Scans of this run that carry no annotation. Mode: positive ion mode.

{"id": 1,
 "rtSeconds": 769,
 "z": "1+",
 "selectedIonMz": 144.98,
 "mz_values": [40.97, 45.71, 62.93, 63.00, 72.87, 79.96, 102.43, 110.51, 114.87, 126.61],
 "intensity_values": [0.10, 0.08, 1.00, 0.16, 0.09, 0.10, 0.08, 0.09, 0.09, 0.11]}

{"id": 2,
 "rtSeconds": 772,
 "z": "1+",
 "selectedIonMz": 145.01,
 "mz_values": [40.26, 43.17, 43.36, 62.93, 63.02, 63.06, 63.44, 83.78, 92.91, 120.51],
 "intensity_values": [0.04, 0.07, 0.06, 1.00, 0.16, 0.04, 0.04, 0.06, 0.12, 0.04]}

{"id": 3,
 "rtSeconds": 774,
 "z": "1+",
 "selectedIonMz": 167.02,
 "mz_values": [40.97, 41.01, 42.58, 52.69, 62.19, 77.56, 84.96, 84.99, 87.77, 119.62],
 "intensity_values": [1.00, 0.17, 0.06, 0.06, 0.07, 0.08, 0.25, 0.07, 0.07, 0.07]}

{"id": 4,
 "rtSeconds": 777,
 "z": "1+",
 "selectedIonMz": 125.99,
 "mz_values": [40.97, 41.84, 42.73, 64.07, 70.58, 84.96, 102.51, 105.93, 116.07, 119.20],
 "intensity_values": [0.36, 0.09, 0.09, 0.09, 0.12, 1.00, 0.10, 0.11, 0.11, 0.12]}

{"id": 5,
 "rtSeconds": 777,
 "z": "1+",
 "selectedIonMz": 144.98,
 "mz_values": [43.18, 43.69, 55.78, 62.93, 62.97, 63.01, 80.04, 86.65, 103.95, 136.13],
 "intensity_values": [0.12, 0.05, 0.05, 1.00, 0.06, 0.07, 0.08, 0.05, 0.19, 0.05]}

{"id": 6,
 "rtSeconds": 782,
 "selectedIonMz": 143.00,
 "mz_values": [40.98, 49.78, 58.54, 62.93, 67.03, 70.73, 76.69, 82.82, 85.65, 95.39],
 "intensity_values": [1.00, 0.30, 0.35, 0.44, 0.33, 0.31, 0.33, 0.30, 0.45, 0.49]}

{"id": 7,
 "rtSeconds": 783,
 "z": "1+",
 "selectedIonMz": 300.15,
 "mz_values": [45.03, 64.11, 67.04, 106.06, 152.81, 158.87, 164.77, 165.04, 237.60, 300.14],
 "intensity_values": [0.16, 0.09, 0.10, 1.00, 0.11, 0.09, 0.09, 0.18, 0.09, 0.25]}

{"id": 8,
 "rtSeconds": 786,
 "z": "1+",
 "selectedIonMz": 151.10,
 "mz_values": [48.64, 59.77, 109.10, 111.74, 118.00, 118.07, 118.13, 118.21, 118.33, 121.04],
 "intensity_values": [0.04, 0.04, 0.14, 0.04, 1.00, 0.14, 0.04, 0.06, 0.04, 0.04]}

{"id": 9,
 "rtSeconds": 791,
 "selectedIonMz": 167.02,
 "mz_values": [40.13, 40.47, 40.97, 42.03, 63.31, 68.17, 84.96, 85.03, 130.46, 146.05],
 "intensity_values": [0.08, 0.11, 1.00, 0.61, 0.16, 0.07, 0.47, 0.09, 0.07, 0.09]}

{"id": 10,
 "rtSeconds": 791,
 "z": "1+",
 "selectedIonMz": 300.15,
 "mz_values": [52.94, 58.96, 59.88, 68.27, 93.05, 106.06, 106.08, 119.00, 133.91, 270.10],
 "intensity_values": [0.13, 0.12, 0.24, 0.13, 0.17, 0.61, 0.20, 1.00, 0.27, 0.20]}

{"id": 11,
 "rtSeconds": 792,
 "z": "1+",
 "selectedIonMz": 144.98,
 "mz_values": [40.28, 43.45, 59.06, 62.93, 62.96, 64.63, 68.85, 92.65, 126.20, 126.73],
 "intensity_values": [0.09, 0.09, 0.37, 1.00, 0.12, 0.09, 0.11, 0.10, 0.13, 0.12]}

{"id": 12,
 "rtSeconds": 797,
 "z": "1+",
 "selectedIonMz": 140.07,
 "mz_values": [46.76, 56.41, 63.75, 90.22, 94.73, 101.91, 111.98, 120.38, 127.49, 132.53],
 "intensity_values": [0.69, 0.73, 0.66, 0.73, 0.80, 1.00, 0.86, 0.73, 0.81, 0.66]}

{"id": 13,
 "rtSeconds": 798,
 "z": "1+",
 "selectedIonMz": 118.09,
 "mz_values": [46.60, 57.40, 57.77, 58.07, 58.11, 58.71, 60.93, 63.26, 83.44, 110.38],
 "intensity_values": [0.10, 0.06, 0.04, 1.00, 0.06, 0.07, 0.07, 0.07, 0.05, 0.05]}

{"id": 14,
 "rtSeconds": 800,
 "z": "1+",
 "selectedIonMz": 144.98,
 "mz_values": [47.65, 51.66, 55.30, 62.93, 64.93, 64.96, 79.15, 82.08, 85.96, 98.49],
 "intensity_values": [0.11, 0.12, 0.14, 1.00, 0.27, 0.12, 0.11, 0.16, 0.12, 0.14]}

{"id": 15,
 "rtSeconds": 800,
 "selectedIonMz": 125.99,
 "mz_values": [40.97, 45.63, 63.48, 67.04, 71.54, 73.22, 85.53, 110.17, 117.44, 120.38],
 "intensity_values": [1.00, 0.13, 0.13, 0.09, 0.10, 0.23, 0.22, 0.09, 0.09, 0.10]}

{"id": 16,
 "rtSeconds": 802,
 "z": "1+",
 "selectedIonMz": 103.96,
 "mz_values": [45.05, 49.36, 50.06, 60.34, 66.85, 72.90, 76.50, 82.59, 95.18, 95.95],
 "intensity_values": [1.00, 0.11, 0.10, 0.17, 0.10, 0.18, 0.10, 0.12, 0.14, 0.10]}

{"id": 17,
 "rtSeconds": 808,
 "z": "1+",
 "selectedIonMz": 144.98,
 "mz_values": [41.94, 43.05, 57.96, 58.83, 59.25, 62.93, 62.97, 85.98, 86.09, 137.41],
 "intensity_values": [0.04, 0.10, 0.07, 0.04, 0.04, 1.00, 0.10, 0.04, 0.04, 0.04]}

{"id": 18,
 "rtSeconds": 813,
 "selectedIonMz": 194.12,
 "mz_values": [40.10, 77.59, 107.04, 107.07, 135.05, 150.85, 152.28, 155.86, 169.57, 194.17],
 "intensity_values": [0.07, 0.07, 0.26, 0.10, 1.00, 0.08, 0.08, 0.09, 0.20, 0.15]}

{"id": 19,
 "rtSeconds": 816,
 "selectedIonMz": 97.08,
 "mz_values": [49.72, 49.98, 51.50, 57.85, 86.81, 93.82],
 "intensity_values": [0.71, 0.71, 1.00, 0.73, 0.62, 0.69]}

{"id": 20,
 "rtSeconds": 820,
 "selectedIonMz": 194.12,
 "mz_values": [56.50, 56.55, 56.57, 56.60, 56.67, 77.03, 88.94, 114.43, 135.04, 135.38],
 "intensity_values": [1.00, 0.11, 0.18, 0.11, 0.09, 0.09, 0.15, 0.07, 0.16, 0.16]}

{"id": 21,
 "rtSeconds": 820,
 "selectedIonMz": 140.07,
 "mz_values": [55.34, 57.94, 58.15, 70.17, 71.84, 95.63, 95.98, 112.50, 128.78, 131.92],
 "intensity_values": [1.00, 0.17, 0.37, 0.14, 0.14, 0.16, 0.14, 0.14, 0.14, 0.21]}

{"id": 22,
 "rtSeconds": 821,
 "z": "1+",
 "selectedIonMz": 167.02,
 "mz_values": [40.97, 69.25, 78.61, 83.82, 84.96, 84.99, 85.03, 108.09, 122.99, 153.18],
 "intensity_values": [0.32, 0.10, 0.10, 0.12, 1.00, 0.13, 0.10, 0.44, 0.09, 0.10]}

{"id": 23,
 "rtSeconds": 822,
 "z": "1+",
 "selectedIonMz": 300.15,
 "mz_values": [44.75, 44.77, 45.03, 78.35, 93.06, 106.07, 106.10, 198.10, 236.09, 300.14],
 "intensity_values": [0.14, 0.13, 0.17, 0.13, 0.48, 1.00, 0.14, 0.15, 0.16, 0.14]}

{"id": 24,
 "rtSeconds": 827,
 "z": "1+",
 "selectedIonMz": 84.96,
 "mz_values": [50.59, 50.64, 50.69, 50.73, 50.75, 50.78],
 "intensity_values": [0.03, 1.00, 0.12, 0.06, 0.05, 0.07]}

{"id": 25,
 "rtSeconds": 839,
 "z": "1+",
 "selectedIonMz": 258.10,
 "mz_values": [75.10, 78.04, 83.29, 93.06, 93.13, 106.07, 106.12, 169.70, 242.97, 258.17],
 "intensity_values": [0.06, 0.13, 0.06, 0.34, 0.09, 1.00, 0.07, 0.07, 0.08, 0.34]}

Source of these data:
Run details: method: Q-TOF, positive mode, MS/MS; run type: pooled QC
Title: Metabolomics Workbench ST000339 - GNPS - Metabolites in peritoneal macrophages and bone marrow derived macrophages
